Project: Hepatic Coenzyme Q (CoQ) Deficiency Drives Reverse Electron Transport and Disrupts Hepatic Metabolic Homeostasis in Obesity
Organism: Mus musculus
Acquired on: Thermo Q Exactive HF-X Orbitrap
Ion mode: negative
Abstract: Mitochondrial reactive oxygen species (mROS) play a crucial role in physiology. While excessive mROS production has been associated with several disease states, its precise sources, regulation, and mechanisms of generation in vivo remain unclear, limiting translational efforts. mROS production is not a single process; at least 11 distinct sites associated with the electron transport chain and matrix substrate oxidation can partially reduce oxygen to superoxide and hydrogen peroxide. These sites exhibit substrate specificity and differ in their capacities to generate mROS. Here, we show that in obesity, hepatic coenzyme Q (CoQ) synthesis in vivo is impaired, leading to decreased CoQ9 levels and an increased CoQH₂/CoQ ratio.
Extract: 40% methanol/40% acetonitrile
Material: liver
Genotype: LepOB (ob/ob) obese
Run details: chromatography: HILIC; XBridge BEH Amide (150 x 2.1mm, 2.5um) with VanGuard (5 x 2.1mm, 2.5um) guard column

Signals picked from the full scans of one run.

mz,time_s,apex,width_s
147.947,380,5.0e5,13
176.973,380,2.7e5,4
173.018,380,2.6e5,5
103.957,380,2.4e5,13
196.994,380,2.4e5,5
179.056,380,1.9e5,10
88.040,381,1.2e7,6
185.939,381,1.7e6,5
187.937,381,1.0e6,5
123.902,381,5.7e5,44
156.997,381,2.5e5,6
125.900,381,2.0e5,44
184.028,381,1.6e5,4
172.958,383,9.1e5,29
96.976,383,9.0e5,8
154.948,383,2.2e5,28
134.866,384,1.1e7,14
132.868,384,1.0e7,14
136.863,384,4.2e6,13
156.912,384,1.4e6,17
112.923,384,7.4e5,17
158.910,384,6.8e5,9
138.860,384,5.1e5,14
114.921,384,2.9e5,17
269.890,384,2.5e5,22
223.799,384,2.4e5,25
114.920,384,2.1e5,16
160.908,384,2.1e5,11
220.119,385,2.9e5,7
232.764,387,1.7e6,17
230.766,387,9.6e5,17
234.762,388,1.2e6,16
236.759,388,3.4e5,17
245.043,390,4.7e5,7
221.801,393,2.2e5,26
116.072,395,1.7e5,7
246.981,399,1.7e5,59
165.041,405,6.0e5,9
194.906,406,2.4e5,31
204.971,406,2.2e5,21
116.929,408,4.0e5,44
195.051,410,2.6e7,14
341.109,412,1.3e6,7
401.130,412,8.5e5,7
286.060,412,8.0e5,7
537.167,412,6.9e5,5
74.025,415,9.1e5,8
156.028,416,2.1e5,10
158.911,418,2.1e5,22
230.766,420,5.6e5,23
178.945,421,2.0e6,55
238.912,421,1.4e6,23
176.950,421,1.4e6,23
236.916,421,1.1e6,24
180.941,421,9.9e5,23
240.908,421,7.7e5,22
118.051,421,6.1e5,17
234.921,421,3.5e5,22
204.971,421,2.5e5,19
239.911,421,1.8e5,23
100.968,421,1.6e5,63
318.885,424,4.1e5,21
296.937,424,2.2e5,23
316.889,425,2.0e5,23
145.062,434,3.8e7,12
313.113,434,2.5e6,10
127.051,434,2.1e6,12
128.035,434,1.1e6,12
227.065,434,9.8e5,14
122.970,434,3.7e5,13
481.164,434,2.9e5,9
146.059,434,2.8e5,12
291.131,434,2.1e5,9
167.044,439,1.0e6,17
161.046,439,6.4e5,11
269.890,439,2.2e5,47
335.095,439,2.0e5,12
323.019,439,1.7e5,15
134.866,440,4.3e6,32
132.868,440,4.0e6,42
232.764,440,1.3e6,37
136.863,440,1.2e6,40
230.766,440,7.3e5,12
247.843,440,7.1e5,91
245.845,440,6.5e5,98
115.004,440,3.8e5,6
249.047,440,2.8e5,17
114.902,440,1.9e5,33
138.860,440,1.8e5,42
242.960,440,1.7e5,17
158.910,443,2.2e5,14
234.762,444,8.0e5,36
236.759,444,2.3e5,37
76.970,444,1.6e5,50
101.061,445,1.8e5,75
171.007,448,2.5e5,7
318.096,448,1.7e5,8
316.117,449,3.2e6,8
98.972,449,2.3e6,103
242.080,449,1.0e6,8
230.766,449,4.0e5,8
104.035,452,9.0e5,11
135.030,453,4.0e5,12
174.954,453,2.8e5,19
204.971,457,2.2e5,22
131.035,464,3.3e5,30
214.049,467,2.2e6,8
193.036,468,4.7e6,13
188.057,468,6.2e5,13
113.025,468,1.7e5,14
117.020,474,1.5e7,12
214.918,474,1.9e5,12
179.056,475,2.1e6,8
73.029,475,1.2e6,19
239.077,475,1.0e6,8
99.009,475,4.3e5,12
139.001,475,1.6e5,12
131.046,476,3.8e5,14
161.046,476,1.7e5,19
146.046,478,4.4e5,8
147.030,483,2.4e6,10
129.019,485,4.4e5,13
136.863,485,2.6e5,10
181.010,489,2.9e5,96
204.971,489,2.4e5,26
246.981,489,1.6e5,89
146.046,496,1.1e7,6
128.035,496,9.3e5,6
102.056,496,8.1e5,6
168.028,496,6.0e5,7
250.031,496,2.9e5,7
136.863,497,3.2e5,7
133.014,504,1.0e7,10
115.004,504,7.7e5,10
204.971,508,1.8e5,38
132.030,515,6.9e5,10
134.866,518,1.2e6,10
136.863,518,2.6e5,25
232.764,520,1.6e5,11
299.006,521,2.4e5,54
357.104,524,5.2e5,13
403.556,530,4.0e5,6
346.056,534,3.3e6,6
428.059,534,2.5e5,6
321.088,539,1.8e5,12
171.007,540,8.9e6,7
96.960,540,1.6e6,7
78.959,540,4.1e5,7
253.010,540,3.9e5,7
248.984,540,2.0e5,6
343.020,540,1.8e5,6
232.925,541,1.6e5,19
662.102,545,3.4e6,6
540.054,545,8.0e5,6
122.970,545,4.3e5,6
355.088,545,2.7e5,6
98.972,547,2.6e6,10
178.945,547,2.5e6,8
236.916,547,2.5e6,8
238.912,547,2.5e6,8
606.074,547,1.9e6,7
176.950,547,1.5e6,10
180.941,547,1.1e6,6
240.908,547,9.5e5,7
234.921,547,7.8e5,8
318.885,547,6.6e5,6
143.916,547,5.8e5,44
302.534,547,5.8e5,6
296.937,547,4.8e5,8
294.942,547,3.8e5,8
316.889,547,3.8e5,7
276.875,547,3.5e5,9
237.916,547,3.3e5,7
239.911,547,3.2e5,8
376.856,547,2.6e5,6
628.057,547,2.4e5,6
131.035,547,2.3e5,7
179.945,547,2.2e5,8
100.968,547,2.0e5,8
298.933,547,1.6e5,7
260.953,547,1.6e5,10
158.993,547,1.6e5,8
158.939,547,1.6e5,8
374.860,547,1.6e5,6
333.060,548,4.8e5,6
174.954,548,3.5e5,25
229.012,550,8.8e5,7
352.856,550,2.5e5,13
117.019,550,2.3e5,9
196.902,551,4.4e5,15
99.926,551,2.7e5,36
274.879,551,2.4e5,16
194.906,553,6.7e6,23
323.029,553,2.1e6,6
192.912,553,3.5e5,21
114.934,553,2.2e5,22
116.929,554,4.2e6,22
195.906,554,1.1e6,21
272.883,554,9.1e5,23
117.929,554,4.8e5,22
236.953,554,4.3e5,20
240.871,555,2.2e5,17
204.971,555,1.6e5,44
347.040,558,5.3e5,7
241.012,559,2.4e5,7
173.009,559,1.8e5,8
565.048,561,1.7e6,8
587.030,561,2.9e5,8
196.994,561,2.9e5,44
445.053,561,1.7e5,6
154.948,562,4.7e5,47
96.970,570,1.7e6,22
78.959,570,7.1e5,24
178.973,570,2.7e5,22
259.023,571,4.6e5,7
140.012,574,5.9e5,9
362.051,582,2.1e5,7
173.958,583,2.0e5,44
172.958,584,2.0e6,45
289.033,584,8.7e5,6
232.925,584,2.3e5,42
259.023,586,4.8e5,9
672.059,595,2.8e6,11
426.022,595,9.9e5,12
335.526,595,8.6e5,11
611.145,595,6.4e5,12
305.069,595,5.3e5,12
336.525,595,4.0e5,11
694.042,595,3.5e5,12
627.061,595,2.4e5,11
336.028,595,1.7e5,11
180.957,596,6.3e5,25
203.835,596,2.3e5,36
205.833,596,2.1e5,35
136.967,596,2.1e5,15
116.929,597,1.9e5,5
112.923,600,6.2e5,42
114.921,600,2.4e5,44
269.889,600,2.2e5,30
333.029,600,1.9e5,20
160.908,600,1.7e5,34
134.866,601,4.5e6,35
132.868,601,4.0e6,35
136.863,601,1.4e6,27
242.080,601,1.3e6,9
156.912,601,1.1e6,42
247.843,601,9.7e5,45
245.845,601,8.5e5,45
168.043,601,7.9e5,11
230.766,601,5.7e5,11
114.902,601,5.7e5,31
249.841,601,3.3e5,45
223.799,601,2.3e5,52
116.900,601,2.2e5,31
138.860,601,1.9e5,24
114.920,601,1.8e5,39
667.065,601,1.6e5,21
116.899,601,1.6e5,32
259.022,605,3.0e6,8
232.764,611,1.1e6,28
234.762,611,6.7e5,28
230.766,611,6.3e5,5
119.017,611,4.8e5,216
221.801,611,1.8e5,56
204.971,611,1.8e5,16
236.759,612,2.0e5,28
101.061,618,1.9e5,623
147.947,619,2.1e5,311
121.030,619,1.7e5,710
402.995,619,1.7e5,11
181.010,620,3.1e5,302
134.047,649,1.7e5,17
204.971,674,2.7e5,233
136.863,677,1.9e5,7
136.863,681,2.4e5,7
134.866,692,9.2e5,34
136.863,692,2.2e5,11
136.863,701,2.0e5,7
154.062,701,1.8e5,51
136.863,706,1.7e5,10
154.062,718,1.8e5,15
136.863,732,1.8e5,21
154.062,735,2.0e5,93
134.866,744,7.9e5,34
136.863,744,1.9e5,36
238.912,771,2.5e5,7
176.950,773,3.8e5,9
236.916,773,2.7e5,7
178.945,773,2.7e5,7
234.921,773,1.7e5,9
96.976,773,1.6e5,173
96.960,777,2.0e5,7
194.906,779,3.5e6,9
116.929,779,2.1e6,9
195.906,779,5.8e5,9
272.883,779,4.8e5,9
143.916,779,2.8e5,11
117.929,779,2.4e5,9
192.912,779,1.8e5,9
236.953,779,1.6e5,9
96.970,780,3.4e5,22
145.098,811,5.6e5,20
136.863,834,2.0e5,6
156.912,836,3.8e5,147
114.902,836,1.7e5,130
132.868,839,8.0e5,134
112.923,840,2.1e5,147
136.863,840,2.0e5,19
134.866,845,7.8e5,51
136.863,860,1.6e5,10
76.970,871,4.4e5,152
217.003,926,6.3e6,25
299.006,926,2.7e5,25
201.026,926,2.1e5,30
256.996,928,2.0e5,230
176.949,929,1.7e5,13
194.906,931,2.3e6,5
174.993,931,2.2e6,81
116.929,931,1.6e6,5
132.982,931,1.1e6,203
90.971,931,5.4e5,206
143.916,931,5.3e5,5
195.906,931,3.8e5,5
99.926,931,2.4e5,5
272.883,931,2.1e5,5
117.929,931,1.8e5,5
96.970,933,2.3e5,20
132.868,936,2.8e5,22
166.984,943,2.8e5,159
76.970,1035,6.1e5,104
96.977,1035,1.6e5,51
172.958,1071,1.0e7,178
154.948,1071,2.3e6,180
232.925,1071,2.0e6,154
155.002,1071,1.5e6,264
173.958,1071,1.0e6,178
174.955,1071,7.5e5,176
232.979,1071,6.3e5,155
310.902,1071,5.5e5,41
292.892,1071,3.8e5,51
233.924,1071,2.9e5,65
292.946,1071,2.5e5,148
155.947,1071,2.3e5,177
234.922,1071,1.9e5,162
370.869,1072,1.7e5,34
196.994,1076,1.1e6,100
256.961,1076,1.8e5,23
254.961,1076,1.8e5,51
94.981,1100,7.3e6,138
176.984,1100,3.1e5,183
136.863,1100,1.7e5,40
96.978,1101,2.6e5,134
119.017,1109,1.2e6,154
76.970,1109,1.1e6,127
95.980,1110,3.8e5,137
203.835,1110,2.0e5,71
205.833,1110,1.9e5,66
82.030,1121,2.2e5,176
103.957,1126,2.6e5,105
134.973,1132,4.1e5,112
223.799,1135,1.6e5,61
114.902,1136,3.5e5,85
149.109,1136,2.8e5,151
149.945,1136,2.1e5,106
162.960,1136,1.7e5,149
132.868,1149,1.4e6,60
232.764,1149,8.8e5,36
234.762,1149,5.6e5,36
230.766,1149,4.8e5,37
247.843,1149,4.0e5,51
136.863,1149,4.0e5,55
245.845,1149,3.7e5,52
269.890,1149,2.1e5,49
236.759,1149,1.6e5,36
180.957,1150,1.7e5,55
134.866,1155,1.5e6,37
188.940,1167,1.9e5,127
136.863,1245,1.7e5,42
